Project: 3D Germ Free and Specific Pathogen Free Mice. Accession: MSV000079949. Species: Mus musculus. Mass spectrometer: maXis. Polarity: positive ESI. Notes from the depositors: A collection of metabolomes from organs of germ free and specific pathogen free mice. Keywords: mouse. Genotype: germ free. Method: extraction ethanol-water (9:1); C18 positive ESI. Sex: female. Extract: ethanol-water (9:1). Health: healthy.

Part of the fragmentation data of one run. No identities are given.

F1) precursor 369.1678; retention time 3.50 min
(181.0522 | 100); (159.0983 | 26); (153.0577 | 20); (199.1296 | 19); (140.0753 | 18)
(117.0842 | 18); (144.0870 | 17); (299.1231 | 17); (264.1202 | 16); (147.9298 | 15)
(241.1626 | 15); (129.0497 | 15); (305.1107 | 15); (109.1142 | 15); (209.0279 | 15)
(275.0962 | 14); (203.1071 | 14); (225.0675 | 14); (352.1352 | 14); (110.0755 | 14)
(258.1070 | 14); (166.1073 | 14); (180.1093 | 14); (142.0874 | 13); (247.1572 | 13)
(251.1199 | 13); (255.0713 | 13); (281.1261 | 13)

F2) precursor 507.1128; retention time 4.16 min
(331.0805 | 100); (332.0841 | 24); (316.0610 | 18); (145.0356 | 17); (116.0776 | 13)
(271.0621 | 13); (329.1817 | 13); (179.0490 | 13); (213.0472 | 13); (239.1508 | 13)
(233.1272 | 12); (262.0951 | 12); (317.0690 | 12); (205.1375 | 12); (213.0908 | 12)
(409.2442 | 12); (472.2578 | 12); (152.0681 | 11); (183.0636 | 11); (230.0267 | 11)
(445.0782 | 11); (258.1102 | 11); (273.0786 | 11); (337.1676 | 11); (210.1212 | 11)
(333.0895 | 11); (134.0765 | 11); (144.1076 | 11)

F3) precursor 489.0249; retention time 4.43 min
(388.9611 | 100); (233.1651 | 87); (215.1430 | 81); (356.1788 | 71); (301.1271 | 67)
(397.1464 | 66); (454.3524 | 61); (360.0722 | 60); (296.1701 | 58); (379.0314 | 57)
(107.0601 | 56); (95.1070 | 55); (120.0884 | 54); (446.9844 | 54); (137.0644 | 52)
(145.0548 | 52); (261.1581 | 52); (229.1503 | 51); (318.2382 | 51); (186.0638 | 50)
(199.1491 | 50); (271.0655 | 50); (337.1823 | 50); (441.2050 | 50); (89.9040 | 48)
(250.1630 | 48); (295.0627 | 48); (406.9768 | 48)

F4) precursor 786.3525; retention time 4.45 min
(271.0615 | 100); (480.2749 | 45); (538.2808 | 38); (539.2866 | 21); (462.2660 | 18)
(481.2784 | 17); (355.2636 | 16); (337.2567 | 15); (320.6540 | 13); (498.2911 | 11)
(243.1017 | 11); (291.2337 | 11); (482.2864 | 11); (520.2742 | 10); (126.0237 | 10)
(409.3125 | 10); (525.7238 | 10); (328.1726 | 10); (203.8781 | 10); (728.0004 | 10)
(135.1281 | 9); (501.1992 | 9); (514.1384 | 9); (540.2899 | 9); (557.2866 | 9)
(215.1437 | 9); (227.1475 | 9); (274.0221 | 9)

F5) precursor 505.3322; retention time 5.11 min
(505.3312 | 100); (162.0938 | 15); (503.3167 | 15); (203.1801 | 14); (362.1337 | 14)
(162.1368 | 13); (192.0872 | 13); (327.1931 | 13); (397.3633 | 13); (166.0990 | 13)
(294.1464 | 12); (309.2661 | 12); (301.9513 | 12); (471.1170 | 12); (233.1176 | 12)
(393.0519 | 12); (407.0907 | 12); (223.0850 | 12); (323.2570 | 11); (148.0696 | 11)
(308.1135 | 11); (234.1506 | 11); (406.1848 | 11); (130.0693 | 11); (334.2313 | 11)
(403.1936 | 11); (87.0527 | 11); (126.9735 | 11)

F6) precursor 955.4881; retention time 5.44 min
(441.3701 | 100); (423.3593 | 76); (455.3519 | 36); (339.0881 | 27); (141.0238 | 24)
(203.1812 | 22); (599.3940 | 21); (163.0640 | 21); (424.3591 | 21); (159.0362 | 21)
(325.1156 | 19); (442.3708 | 18); (247.2088 | 17); (219.1733 | 17); (321.0766 | 15)
(635.4080 | 14); (456.3536 | 14); (600.3979 | 13); (454.3371 | 13); (581.3821 | 12)
(195.1766 | 12); (207.1768 | 12); (217.1993 | 11); (405.3493 | 11); (438.3469 | 11)
(201.1676 | 10); (435.3120 | 10); (109.1097 | 10)

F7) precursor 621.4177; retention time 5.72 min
(621.4131 | 100); (177.1626 | 22); (441.3448 | 15); (546.2756 | 15); (197.0560 | 15)
(276.2045 | 14); (481.0586 | 14); (393.9593 | 14); (554.6987 | 14); (173.1351 | 14)
(619.8614 | 13); (53.0333 | 13); (281.1154 | 13); (448.1780 | 13); (205.1400 | 13)
(277.0773 | 13); (318.1136 | 13); (301.7823 | 13); (219.1805 | 12); (288.0905 | 12)
(161.1413 | 12); (205.1970 | 12); (299.2324 | 12); (551.8652 | 12); (264.0356 | 12)
(295.2484 | 11); (435.2853 | 11); (556.1697 | 11)

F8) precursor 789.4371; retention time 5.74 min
(789.4370 | 100); (184.0746 | 20); (605.5486 | 18); (331.0663 | 15); (606.5499 | 13)
(608.5505 | 11); (551.3892 | 9); (323.0538 | 8); (255.0692 | 8); (557.2535 | 7)
(228.0861 | 7); (300.1617 | 7); (779.0679 | 7); (786.8941 | 7); (425.3848 | 6)
(481.4120 | 6); (557.6430 | 6); (265.2581 | 6); (680.3110 | 6); (319.0824 | 6)
(491.5266 | 6); (267.2659 | 6); (491.9939 | 6); (621.7834 | 6); (768.3136 | 6)
(324.0335 | 6); (313.0459 | 6); (191.1767 | 6)

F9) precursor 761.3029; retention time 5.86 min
(299.1391 | 100); (184.0760 | 60); (475.1740 | 52); (142.9320 | 12); (475.2693 | 12)
(393.0371 | 11); (457.1489 | 11); (593.1490 | 11); (720.0577 | 11); (86.1023 | 10)
(453.2047 | 10); (502.2145 | 10); (295.8588 | 10); (300.1397 | 10); (255.9941 | 10)
(635.8157 | 10); (477.1911 | 10); (227.9002 | 10); (237.1324 | 9); (759.3560 | 9)
(252.1286 | 9); (284.1536 | 9); (91.0743 | 9); (651.3122 | 9); (387.2067 | 9)
(313.2789 | 8); (219.1661 | 8); (527.3068 | 8)

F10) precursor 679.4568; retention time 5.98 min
(679.4575 | 100); (446.1606 | 13); (199.0243 | 12); (502.3924 | 11); (367.1830 | 11)
(229.1892 | 10); (184.0761 | 10); (129.1059 | 10); (474.0044 | 9); (388.9490 | 9)
(503.2571 | 9); (115.0455 | 9); (324.1767 | 9); (504.3681 | 9); (315.1391 | 9)
(337.2345 | 9); (471.2904 | 9); (510.3636 | 9); (376.1696 | 9); (187.1471 | 8)
(99.1004 | 8); (103.0569 | 8); (319.7006 | 8); (504.3279 | 8); (559.4424 | 8)
(613.3018 | 8); (177.1654 | 8); (582.3152 | 8)

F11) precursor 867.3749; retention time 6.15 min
(453.1649 | 100); (454.1716 | 34); (455.1720 | 17); (437.1970 | 12); (454.2552 | 12)
(428.2849 | 10); (641.9511 | 10); (254.8538 | 9); (175.0370 | 9); (104.0603 | 9)
(808.0286 | 9); (555.0885 | 9); (79.9104 | 8); (692.0751 | 8); (727.5454 | 8)
(793.9147 | 8); (217.0877 | 8); (453.3066 | 8); (501.4000 | 8); (617.0696 | 8)
(549.2963 | 8); (622.3745 | 8); (761.9804 | 8); (140.0711 | 8); (201.0923 | 8)
(237.1448 | 8); (454.8867 | 8); (585.3228 | 8)

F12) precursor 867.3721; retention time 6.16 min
(453.1655 | 100); (454.1725 | 19); (455.1693 | 15); (437.1880 | 10); (452.9038 | 8)
(75.9142 | 5); (370.1714 | 5); (864.8618 | 5); (318.3123 | 4); (402.7193 | 4)
(404.1327 | 4); (536.2218 | 4); (696.9614 | 4); (759.8295 | 4); (438.1895 | 4)
(453.5041 | 4); (205.0689 | 4); (366.6992 | 4); (453.7782 | 4); (804.5909 | 4)
(772.1973 | 4); (808.0963 | 3); (457.1908 | 3); (549.9803 | 3); (567.1086 | 3)
(765.3188 | 3); (343.1468 | 3); (453.4509 | 3)

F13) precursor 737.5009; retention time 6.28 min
(737.4995 | 100); (437.1875 | 17); (184.0784 | 14); (214.0872 | 11); (515.0313 | 10)
(407.6934 | 10); (629.0219 | 10); (733.5569 | 9); (149.0293 | 9); (317.1397 | 9)
(456.2184 | 9); (207.0522 | 9); (550.9555 | 9); (298.9886 | 8); (628.2344 | 8)
(84.0527 | 8); (611.2067 | 8); (562.2955 | 8); (151.0110 | 8); (337.1530 | 8)
(438.2048 | 8); (691.0288 | 8); (147.0461 | 7); (151.0819 | 7); (605.0399 | 7)
(453.1919 | 7); (233.1758 | 7); (641.2908 | 7)

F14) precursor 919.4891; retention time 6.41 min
(274.0895 | 100); (204.0880 | 95); (915.4825 | 93); (203.0868 | 82); (657.2543 | 82)
(710.5984 | 82); (513.3269 | 80); (671.9268 | 80); (658.2290 | 75); (254.1555 | 73)
(476.2659 | 72); (186.0825 | 66); (522.2650 | 66); (525.1445 | 66); (655.8392 | 66)
(866.9791 | 66); (724.4213 | 64); (292.1058 | 63); (874.3404 | 61); (646.2328 | 60)
(747.3711 | 60); (275.0956 | 59); (736.5796 | 59); (366.1416 | 58); (903.6243 | 58)
(763.8401 | 55); (737.3297 | 54); (540.2432 | 53)

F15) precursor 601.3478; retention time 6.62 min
(323.1596 | 100); (324.1655 | 17); (483.2467 | 14); (484.2569 | 9); (341.1728 | 8)
(140.0734 | 8); (162.8899 | 7); (322.8506 | 6); (547.2899 | 6); (120.0906 | 6)
(517.2219 | 6); (509.2644 | 6); (279.2260 | 6); (343.1952 | 6); (291.1186 | 6)
(309.2459 | 6); (105.1172 | 6); (130.0518 | 5); (308.1877 | 5); (151.0453 | 5)
(240.1972 | 5); (148.9396 | 5); (198.0957 | 5); (357.1399 | 5); (397.2217 | 5)
(489.1942 | 5); (171.1118 | 5); (178.1087 | 5)

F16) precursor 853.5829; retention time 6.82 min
(853.5952 | 100); (518.3151 | 31); (519.3182 | 20); (496.3414 | 17); (517.1263 | 14)
(505.2568 | 14); (398.1727 | 13); (594.7568 | 13); (534.2858 | 12); (725.6580 | 12)
(838.5397 | 12); (385.1555 | 11); (170.1327 | 11); (459.2660 | 11); (517.2755 | 10)
(498.6077 | 10); (501.9201 | 10); (690.5007 | 10); (288.1919 | 10); (518.3611 | 10)
(86.1022 | 10); (534.8051 | 10); (849.4106 | 10); (240.1723 | 9); (520.3317 | 9)
(661.2468 | 9); (833.6048 | 9); (357.1469 | 9)

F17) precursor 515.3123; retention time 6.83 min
(459.2466 | 100); (104.1140 | 53); (460.2491 | 24); (313.2713 | 14); (86.1041 | 10)
(515.3123 | 8); (479.3338 | 6); (313.7326 | 6); (211.1451 | 6); (82.9846 | 6)
(478.3259 | 6); (460.3246 | 6); (342.1570 | 6); (103.0568 | 5); (260.1259 | 5)
(146.9846 | 5); (459.1256 | 5); (485.7754 | 5); (268.2482 | 5); (104.0804 | 5)
(269.2192 | 5); (353.2881 | 5); (379.0588 | 5); (477.2905 | 5); (479.0945 | 5)
(395.2195 | 5); (452.4175 | 4); (464.1983 | 4)

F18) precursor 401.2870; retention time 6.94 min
(401.2876 | 100); (296.2958 | 16); (123.0624 | 13); (297.2983 | 12); (288.9688 | 12)
(349.1235 | 11); (231.1344 | 11); (180.8996 | 11); (228.0712 | 11); (104.0602 | 10)
(179.0676 | 10); (235.1530 | 10); (186.0909 | 9); (283.7181 | 9); (117.0820 | 9)
(197.0898 | 9); (182.1208 | 9); (359.0920 | 9); (118.9237 | 8); (303.1587 | 8)
(107.0950 | 8); (95.1089 | 8); (339.2733 | 8); (399.3082 | 8); (262.9872 | 7)
(166.0226 | 7); (118.8739 | 6); (263.1646 | 6)

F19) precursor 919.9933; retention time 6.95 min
(274.0925 | 100); (292.1027 | 76); (204.0907 | 33); (548.5407 | 31); (366.1390 | 31)
(154.0601 | 29); (480.3170 | 28); (80.0686 | 27); (710.6010 | 24); (826.1496 | 24)
(438.2958 | 23); (547.3129 | 23); (219.1337 | 22); (442.2520 | 22); (293.1100 | 22)
(243.9330 | 21); (663.1708 | 21); (454.1574 | 20); (126.0572 | 20); (179.0325 | 20)
(239.8060 | 19); (603.1248 | 19); (440.3033 | 19); (549.5548 | 19); (456.1505 | 18)
(482.3549 | 18); (487.1517 | 18); (482.2589 | 18)

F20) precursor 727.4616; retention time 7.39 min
(339.2872 | 100); (727.4545 | 36); (367.3227 | 20); (392.2892 | 19); (340.2923 | 18)
(111.1226 | 14); (589.5479 | 13); (307.3039 | 12); (79.0615 | 11); (367.3659 | 9)
(590.5630 | 9); (125.0038 | 9); (364.2609 | 9); (92.0537 | 8); (97.1199 | 8)
(125.1438 | 8); (164.9358 | 8); (293.2522 | 8); (81.0909 | 8); (121.1067 | 8)
(401.1295 | 8); (594.2676 | 8); (305.2943 | 8); (336.3176 | 8); (251.2077 | 8)
(132.0679 | 8); (466.3323 | 8); (657.6943 | 8)

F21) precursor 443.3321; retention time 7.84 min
(443.3318 | 100); (149.1409 | 12); (234.0872 | 10); (323.1433 | 10); (183.1227 | 10)
(441.3034 | 10); (153.0944 | 9); (162.1599 | 9); (344.2231 | 9); (111.1226 | 9)
(373.4219 | 9); (218.1578 | 8); (374.2329 | 8); (165.0888 | 8); (254.1399 | 8)
(359.2426 | 8); (193.1332 | 7); (212.1284 | 7); (194.1146 | 7); (354.1930 | 7)
(281.2490 | 7); (150.1476 | 7); (289.2526 | 7); (182.0027 | 7); (202.9964 | 7)
(303.0790 | 6); (191.1851 | 6); (305.9134 | 6)

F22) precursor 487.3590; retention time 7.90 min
(487.3590 | 100); (367.2009 | 9); (137.1016 | 8); (485.1706 | 8); (298.8340 | 8)
(413.2269 | 7); (161.1365 | 7); (314.2295 | 7); (485.0962 | 7); (303.1033 | 7)
(125.0016 | 7); (298.1472 | 7); (255.0186 | 7); (210.1109 | 6); (220.0173 | 6)
(287.1537 | 6); (275.9439 | 6); (242.2842 | 6); (135.1212 | 6); (454.2166 | 6)
(176.0903 | 6); (348.3477 | 6); (207.1066 | 6); (199.0985 | 5); (237.1446 | 5)
(297.8383 | 5); (287.2076 | 5); (384.1967 | 5)

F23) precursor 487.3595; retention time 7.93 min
(487.3578 | 100); (115.0817 | 12); (485.3523 | 11); (399.0895 | 11); (93.0806 | 11)
(221.1834 | 11); (338.2706 | 11); (292.3474 | 10); (377.1765 | 10); (195.9722 | 10)
(258.0430 | 10); (277.2098 | 10); (319.2332 | 10); (199.0984 | 9); (91.0515 | 9)
(334.2101 | 9); (126.0593 | 9); (210.1153 | 9); (132.1044 | 8); (165.1222 | 8)
(191.0833 | 8); (241.1128 | 8); (365.1403 | 8); (451.2725 | 8); (129.0721 | 8)
(143.0911 | 8); (230.1019 | 8); (276.9981 | 8)

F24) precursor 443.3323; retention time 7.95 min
(443.3324 | 100); (181.1248 | 12); (208.1367 | 10); (124.0277 | 8); (166.1273 | 8)
(163.1205 | 7); (209.1423 | 7); (331.2148 | 7); (98.9934 | 7); (55.9510 | 7)
(135.1302 | 6); (137.0641 | 6); (253.1107 | 6); (420.4869 | 6); (386.2169 | 6)
(145.0210 | 6); (296.3200 | 6); (337.3130 | 5); (138.0596 | 5); (226.1447 | 5)
(441.2922 | 5); (425.2737 | 5); (131.0804 | 5); (253.1360 | 5); (299.2941 | 5)
(345.0271 | 5); (373.2255 | 5); (341.1977 | 5)

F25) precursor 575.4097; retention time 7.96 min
(575.4070 | 100); (290.2112 | 26); (184.0705 | 17); (434.6549 | 16); (266.1262 | 16)
(311.2585 | 15); (183.2139 | 15); (306.2567 | 15); (306.1941 | 14); (419.3911 | 14)
(376.2925 | 14); (255.0689 | 13); (508.4920 | 13); (270.0970 | 13); (305.2030 | 13)
(557.5391 | 12); (282.0326 | 12); (343.2336 | 12); (149.1382 | 12); (213.1368 | 12)
(323.3251 | 12); (275.2801 | 11); (216.1013 | 11); (303.2135 | 11); (309.2243 | 11)
(376.2346 | 11); (393.2137 | 11); (359.1667 | 11)

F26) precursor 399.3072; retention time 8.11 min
(399.3055 | 100); (97.1099 | 11); (95.0584 | 10); (311.7918 | 10); (191.1490 | 10)
(219.1009 | 10); (118.9322 | 10); (101.0648 | 9); (170.0910 | 9); (217.0901 | 9)
(321.3194 | 8); (141.1030 | 8); (118.0905 | 8); (323.2000 | 8); (136.1302 | 8)
(243.2005 | 8); (135.0840 | 7); (321.1021 | 7); (121.1054 | 7); (395.2977 | 7)
(286.1133 | 6); (343.2275 | 6); (165.0913 | 6); (329.2316 | 5); (287.7699 | 5)
(322.2787 | 5); (228.1309 | 5); (265.1251 | 5)

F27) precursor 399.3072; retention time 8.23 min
(399.3064 | 100); (296.2972 | 13); (264.2713 | 13); (347.3016 | 11); (217.0139 | 11)
(133.0747 | 11); (381.2755 | 11); (192.1314 | 10); (254.2854 | 10); (356.8574 | 9)
(397.2526 | 9); (256.1367 | 8); (289.2792 | 8); (133.1091 | 8); (227.1861 | 8)
(297.3099 | 8); (308.2638 | 8); (318.0887 | 8); (207.1778 | 7); (164.0000 | 7)
(184.0948 | 7); (338.3603 | 7); (279.1922 | 7); (336.3536 | 7); (343.1208 | 7)
(159.1214 | 6); (193.0445 | 6); (237.1871 | 5)

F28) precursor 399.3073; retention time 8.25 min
(399.3079 | 100); (378.4008 | 15); (95.0971 | 14); (163.1483 | 13); (121.0966 | 13)
(268.1665 | 13); (145.1119 | 13); (296.3097 | 11); (252.2070 | 11); (253.0443 | 11)
(109.1097 | 10); (182.8132 | 10); (321.2303 | 10); (220.1201 | 10); (253.2150 | 10)
(295.9779 | 10); (165.8200 | 9); (204.0680 | 9); (196.0944 | 9); (312.2939 | 9)
(92.0193 | 9); (148.1011 | 9); (120.0860 | 8); (168.0647 | 8); (123.0842 | 8)
(177.0567 | 8); (258.8159 | 7); (160.1159 | 7)

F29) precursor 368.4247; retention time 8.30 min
(368.4222 | 100); (324.3253 | 60); (256.3037 | 30); (156.1780 | 22); (174.9919 | 18)
(257.3063 | 17); (325.3306 | 13); (198.2325 | 11); (150.0208 | 10); (97.1080 | 10)
(118.9756 | 10); (95.0933 | 9); (229.0717 | 9); (116.9893 | 9); (125.0259 | 9)
(142.9484 | 8); (324.9751 | 8); (326.3311 | 8); (255.2850 | 8); (109.1098 | 7)
(193.1440 | 7); (212.1514 | 7); (271.0291 | 7); (164.1452 | 7); (254.2857 | 7)
(135.1164 | 7); (190.9980 | 7); (159.1265 | 7)

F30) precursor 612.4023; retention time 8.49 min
(612.3978 | 100); (274.0887 | 54); (204.0882 | 28); (389.2426 | 27); (244.1593 | 27)
(275.0888 | 23); (206.1461 | 22); (186.1258 | 21); (233.1814 | 19); (175.0969 | 18)
(359.2458 | 17); (586.2064 | 17); (609.3248 | 17); (141.0746 | 16); (278.2132 | 16)
(343.1907 | 16); (175.1431 | 16); (264.2680 | 16); (304.8876 | 16); (336.1457 | 16)
(366.1359 | 16); (90.9831 | 15); (180.0448 | 15); (295.1201 | 15); (184.8939 | 15)
(156.0796 | 15); (312.1077 | 15); (323.1464 | 15)

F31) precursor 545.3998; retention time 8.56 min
(545.4006 | 100); (106.0730 | 16); (481.3290 | 14); (499.3314 | 13); (457.1313 | 12)
(526.0287 | 12); (114.0583 | 12); (172.0436 | 12); (212.0588 | 12); (191.0942 | 11)
(217.0756 | 11); (543.5148 | 11); (365.1933 | 11); (407.3198 | 11); (235.1283 | 11)
(333.2440 | 11); (540.8580 | 11); (242.2901 | 10); (371.1855 | 10); (524.2203 | 10)
(427.4001 | 10); (349.2011 | 9); (543.3851 | 9); (157.9777 | 8); (339.2840 | 8)
(441.2947 | 8); (317.1713 | 8); (311.2973 | 7)

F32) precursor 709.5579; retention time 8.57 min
(353.2631 | 100); (379.2843 | 46); (380.2847 | 32); (264.2685 | 29); (256.0828 | 27)
(274.0930 | 24); (354.2648 | 23); (706.3836 | 21); (707.3580 | 19); (167.0389 | 18)
(313.2706 | 17); (709.5480 | 17); (706.4211 | 16); (135.0425 | 16); (352.2874 | 16)
(273.2524 | 16); (352.2484 | 15); (414.3021 | 15); (426.3159 | 15); (490.3153 | 15)
(380.2207 | 15); (352.1829 | 14); (226.0761 | 14); (185.0884 | 14); (276.0922 | 14)
(314.2785 | 14); (350.1490 | 14); (244.7997 | 13)

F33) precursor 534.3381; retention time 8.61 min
(534.3396 | 100); (422.2115 | 29); (184.0759 | 12); (475.3030 | 10); (222.1155 | 10)
(151.1159 | 8); (422.2865 | 7); (349.6692 | 7); (334.2098 | 7); (348.1876 | 7)
(93.0786 | 6); (135.9401 | 6); (167.0278 | 6); (135.1186 | 6); (247.0971 | 6)
(204.0056 | 6); (233.1390 | 6); (504.2560 | 6); (366.1502 | 6); (292.0922 | 6)
(422.4785 | 6); (221.1300 | 6); (532.2998 | 6); (373.3216 | 5); (531.4679 | 5)
(224.0958 | 5); (241.9652 | 5); (359.3552 | 5)

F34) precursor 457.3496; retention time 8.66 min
(457.3490 | 100); (288.3001 | 7); (123.1021 | 6); (455.4249 | 6); (137.1481 | 6)
(429.0583 | 6); (448.1071 | 6); (177.1602 | 6); (109.1099 | 5); (455.3358 | 5)
(313.9019 | 5); (175.1447 | 5); (337.2042 | 5); (126.1465 | 5); (255.0630 | 5)
(209.1369 | 5); (291.1592 | 5); (202.0855 | 5); (415.2215 | 4); (211.0584 | 4)
(436.3566 | 4); (123.0448 | 4); (303.0030 | 4); (128.0647 | 4); (181.1377 | 4)
(411.2493 | 4); (191.1879 | 4); (211.1453 | 4)

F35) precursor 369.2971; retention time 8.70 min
(369.2963 | 100); (325.3282 | 31); (324.3285 | 22); (267.2655 | 11); (367.3080 | 10)
(109.1076 | 9); (211.0033 | 9); (100.1159 | 9); (195.1074 | 8); (335.2970 | 8)
(123.1261 | 8); (124.1272 | 8); (329.2459 | 8); (111.0449 | 7); (260.1287 | 7)
(203.1858 | 7); (325.2113 | 7); (283.1385 | 6); (144.1819 | 6); (105.0823 | 6)
(188.1079 | 6); (209.0847 | 6); (358.1689 | 5); (281.1885 | 5); (123.0423 | 5)
(350.3383 | 5); (280.0330 | 4); (198.9971 | 3)

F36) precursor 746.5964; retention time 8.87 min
(184.0774 | 100); (605.5490 | 40); (185.0801 | 20); (606.5522 | 15); (607.5571 | 9)
(418.3066 | 8); (357.1624 | 7); (95.0954 | 7); (744.5679 | 7); (416.3322 | 7)
(197.1345 | 7); (332.1350 | 7); (79.9957 | 6); (266.2630 | 6); (125.0083 | 6)
(121.1144 | 6); (183.9873 | 6); (277.2068 | 6); (405.3357 | 6); (140.0616 | 6)
(151.1528 | 6); (347.2588 | 6); (575.2713 | 6); (196.1088 | 6); (416.2998 | 5)
(339.2845 | 5); (355.2827 | 5); (149.1386 | 5)

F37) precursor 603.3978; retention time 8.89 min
(603.3993 | 100); (543.3711 | 65); (389.1996 | 47); (145.1170 | 39); (409.2676 | 33)
(491.2743 | 30); (407.2177 | 27); (544.3685 | 27); (410.2768 | 25); (301.1851 | 24)
(521.3926 | 23); (431.2491 | 22); (301.2616 | 21); (543.4321 | 21); (184.0763 | 20)
(280.2079 | 20); (361.2127 | 20); (409.3234 | 20); (174.1071 | 20); (253.1144 | 20)
(99.1222 | 19); (203.1778 | 19); (223.1390 | 18); (277.2200 | 18); (289.1074 | 18)
(313.1593 | 18); (390.3423 | 18); (139.1268 | 17)

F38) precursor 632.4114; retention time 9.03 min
(632.4108 | 100); (629.4114 | 23); (520.2828 | 18); (460.2700 | 14); (573.3926 | 13)
(461.2639 | 13); (308.1488 | 12); (251.0910 | 11); (521.2845 | 10); (572.3912 | 10)
(463.2342 | 10); (576.3911 | 10); (554.4085 | 9); (235.1710 | 9); (630.4023 | 9)
(333.2875 | 9); (423.3535 | 9); (241.1466 | 8); (236.1689 | 8); (252.9465 | 8)
(515.3286 | 8); (142.1297 | 8); (267.0838 | 7); (500.3002 | 7); (96.0260 | 7)
(105.0621 | 7); (275.1187 | 7); (462.2484 | 7)

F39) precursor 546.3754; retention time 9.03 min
(546.3748 | 100); (276.1591 | 34); (434.2510 | 24); (378.2254 | 24); (225.0763 | 14)
(417.2380 | 13); (543.3715 | 13); (489.3190 | 12); (323.1418 | 12); (544.2924 | 12)
(458.1306 | 12); (322.1304 | 11); (332.2193 | 11); (544.3708 | 10); (365.1857 | 10)
(416.2343 | 10); (543.2895 | 10); (249.0791 | 10); (279.1957 | 10); (233.9654 | 10)
(344.2892 | 10); (157.0397 | 9); (275.3133 | 9); (394.8950 | 9); (277.2332 | 9)
(281.1621 | 9); (345.2415 | 9); (179.1100 | 9)

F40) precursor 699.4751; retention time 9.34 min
(699.4711 | 100); (244.1685 | 43); (418.2441 | 35); (302.2176 | 33); (561.3666 | 30)
(117.0960 | 30); (175.1350 | 29); (505.3293 | 27); (347.2964 | 24); (289.1069 | 23)
(440.3514 | 23); (285.1693 | 22); (337.7697 | 21); (356.2382 | 21); (344.0531 | 21)
(339.2887 | 20); (661.4817 | 20); (116.0860 | 20); (186.1230 | 20); (389.2487 | 20)
(539.2733 | 19); (288.1580 | 19); (335.1699 | 19); (337.2694 | 19); (97.0728 | 19)
(443.2092 | 19); (313.3171 | 18); (177.1256 | 18)

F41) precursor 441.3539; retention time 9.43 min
(441.3539 | 100); (170.9986 | 15); (147.1182 | 14); (173.1010 | 14); (356.3918 | 14)
(133.1067 | 13); (120.0141 | 13); (167.0344 | 13); (288.3400 | 13); (425.3351 | 12)
(140.0730 | 12); (169.0556 | 12); (208.0254 | 12); (184.8912 | 12); (306.2253 | 12)
(310.3112 | 12); (267.1063 | 11); (438.8215 | 11); (156.9773 | 11); (299.0327 | 11)
(438.7549 | 11); (181.0570 | 10); (215.1205 | 10); (180.1541 | 10); (271.2383 | 10)
(355.2819 | 10); (439.4980 | 9); (221.1417 | 9)

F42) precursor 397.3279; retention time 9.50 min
(397.3298 | 100); (97.0846 | 15); (83.0879 | 13); (395.2982 | 11); (160.0104 | 11)
(129.0766 | 11); (108.9583 | 10); (201.1229 | 10); (273.2821 | 10); (296.2944 | 9)
(358.3313 | 9); (123.1197 | 9); (379.3143 | 9); (175.1524 | 8); (293.8413 | 8)
(311.0204 | 8); (126.9715 | 8); (172.9862 | 8); (349.3907 | 8); (105.0784 | 7)
(177.1707 | 7); (231.1131 | 7); (137.1364 | 7); (119.0928 | 7); (109.1057 | 6)
(179.1446 | 6); (395.1599 | 6); (211.1018 | 6)

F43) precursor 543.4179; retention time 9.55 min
(543.4230 | 100); (185.0828 | 83); (258.1324 | 36); (183.0688 | 31); (167.0745 | 26)
(156.0677 | 26); (264.1247 | 23); (434.2518 | 22); (482.3759 | 18); (370.2618 | 15)
(283.2621 | 14); (236.1278 | 14); (240.1236 | 14); (209.0817 | 13); (169.0906 | 13)
(483.3792 | 13); (111.0679 | 13); (128.0741 | 12); (110.0688 | 11); (139.0806 | 10)
(135.0862 | 10); (191.0857 | 10); (218.1125 | 10); (184.0694 | 10); (371.2671 | 10)
(241.1370 | 10); (95.0932 | 9); (150.0961 | 9)

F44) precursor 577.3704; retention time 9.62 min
(467.2531 | 100); (223.0597 | 64); (406.2576 | 59); (521.3073 | 57); (335.1265 | 49)
(93.0806 | 46); (384.2628 | 45); (449.2422 | 45); (405.2486 | 44); (107.0970 | 43)
(575.4109 | 42); (409.1757 | 41); (123.0844 | 40); (431.0121 | 39); (250.0968 | 39)
(321.2237 | 37); (459.3102 | 37); (502.3256 | 36); (149.0656 | 36); (181.1269 | 34)
(385.0386 | 34); (123.1263 | 34); (153.0550 | 34); (307.2258 | 34); (575.3553 | 34)
(334.1281 | 33); (470.1088 | 33); (231.1736 | 32)

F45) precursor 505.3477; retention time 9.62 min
(505.3505 | 100); (503.2895 | 31); (393.2279 | 18); (155.0856 | 15); (457.2827 | 15)
(503.3281 | 14); (336.3686 | 12); (356.3736 | 12); (503.4017 | 12); (217.1607 | 12)
(186.8943 | 11); (281.0984 | 11); (241.1221 | 11); (175.1498 | 11); (201.1681 | 11)
(284.8139 | 11); (139.1174 | 11); (391.2219 | 11); (392.3003 | 10); (133.1047 | 10)
(356.1185 | 10); (179.0728 | 10); (419.2533 | 10); (461.3532 | 10); (187.1172 | 9)
(265.1416 | 9); (502.3864 | 9); (123.0822 | 9)

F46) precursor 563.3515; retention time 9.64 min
(563.3538 | 100); (503.3262 | 52); (197.0840 | 45); (505.3474 | 30); (177.0934 | 25)
(331.1887 | 24); (560.3983 | 22); (153.0987 | 21); (181.1209 | 17); (561.3273 | 17)
(310.3204 | 16); (187.1017 | 15); (445.2820 | 14); (182.0906 | 14); (515.1917 | 14)
(161.0652 | 13); (233.1574 | 13); (114.9449 | 13); (532.8101 | 13); (282.2901 | 13)
(327.0308 | 12); (281.2980 | 12); (199.1089 | 12); (340.2796 | 12); (350.2744 | 12)
(561.3983 | 12); (95.0969 | 12); (242.2863 | 12)

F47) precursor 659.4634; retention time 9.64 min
(659.4620 | 100); (368.2074 | 19); (210.0857 | 19); (542.3645 | 17); (657.5898 | 16)
(183.2108 | 15); (280.2022 | 15); (201.1279 | 15); (312.3002 | 14); (312.1598 | 14)
(233.1840 | 14); (281.1346 | 13); (158.9807 | 13); (250.1399 | 13); (491.2606 | 13)
(235.1002 | 13); (188.1103 | 13); (487.3647 | 13); (657.3779 | 13); (657.5308 | 13)
(290.1887 | 12); (336.2289 | 12); (501.0237 | 12); (638.4673 | 12); (379.2163 | 12)
(551.3319 | 12); (657.2092 | 12); (193.1407 | 12)

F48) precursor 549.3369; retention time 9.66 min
(549.3364 | 100); (165.0592 | 60); (183.0688 | 55); (137.0643 | 36); (489.3179 | 24)
(317.1766 | 23); (376.1862 | 20); (490.3193 | 19); (248.1289 | 18); (121.0701 | 16)
(377.1916 | 16); (147.0482 | 16); (547.3629 | 15); (491.3304 | 13); (490.3712 | 12)
(295.1879 | 11); (132.1017 | 11); (85.0375 | 10); (119.0512 | 10); (280.1291 | 10)
(207.0629 | 10); (435.2458 | 10); (163.0592 | 10); (220.0726 | 10); (289.1806 | 10)
(265.1699 | 9); (197.0807 | 9); (545.5265 | 9)

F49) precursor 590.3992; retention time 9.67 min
(590.3994 | 100); (478.2717 | 34); (478.3450 | 16); (310.3105 | 13); (77.1083 | 11)
(267.1189 | 9); (111.1222 | 9); (366.1532 | 9); (396.2698 | 9); (479.2746 | 9)
(316.9616 | 9); (415.4063 | 9); (215.1289 | 8); (305.0433 | 8); (113.9010 | 8)
(249.1067 | 8); (450.1949 | 8); (487.2991 | 8); (276.1740 | 8); (376.3187 | 8)
(555.1937 | 8); (311.2977 | 7); (350.3936 | 7); (535.3278 | 7); (248.0912 | 7)
(277.1362 | 7); (428.9744 | 7); (555.5075 | 7)

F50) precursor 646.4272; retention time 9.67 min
(646.4238 | 100); (644.4072 | 20); (234.1467 | 18); (535.2982 | 18); (223.0965 | 16)
(474.2845 | 16); (262.1428 | 14); (586.4070 | 14); (280.1494 | 12); (205.1139 | 11)
(241.1057 | 10); (534.2996 | 10); (283.1163 | 9); (587.4118 | 9); (456.2911 | 9)
(159.0760 | 8); (235.1500 | 8); (584.3708 | 8); (395.2456 | 7); (476.2868 | 7)
(216.1096 | 7); (246.1570 | 7); (393.2445 | 7); (284.3334 | 7); (590.3997 | 7)
(266.1030 | 7); (187.0785 | 7); (205.0876 | 7)

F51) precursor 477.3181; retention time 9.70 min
(258.1854 | 100); (477.3183 | 29); (228.1426 | 26); (259.1922 | 16); (123.1240 | 12)
(238.1096 | 10); (138.0690 | 10); (146.9593 | 10); (137.0653 | 9); (218.1489 | 9)
(217.1459 | 9); (179.0710 | 9); (182.1340 | 9); (293.2384 | 9); (121.1099 | 9)
(133.0931 | 9); (227.2193 | 8); (242.1708 | 8); (171.0179 | 8); (209.0792 | 8)
(217.1723 | 8); (252.0873 | 8); (109.1077 | 8); (175.1024 | 8); (293.1664 | 8)
(294.1787 | 8); (323.1911 | 8); (119.8553 | 8)
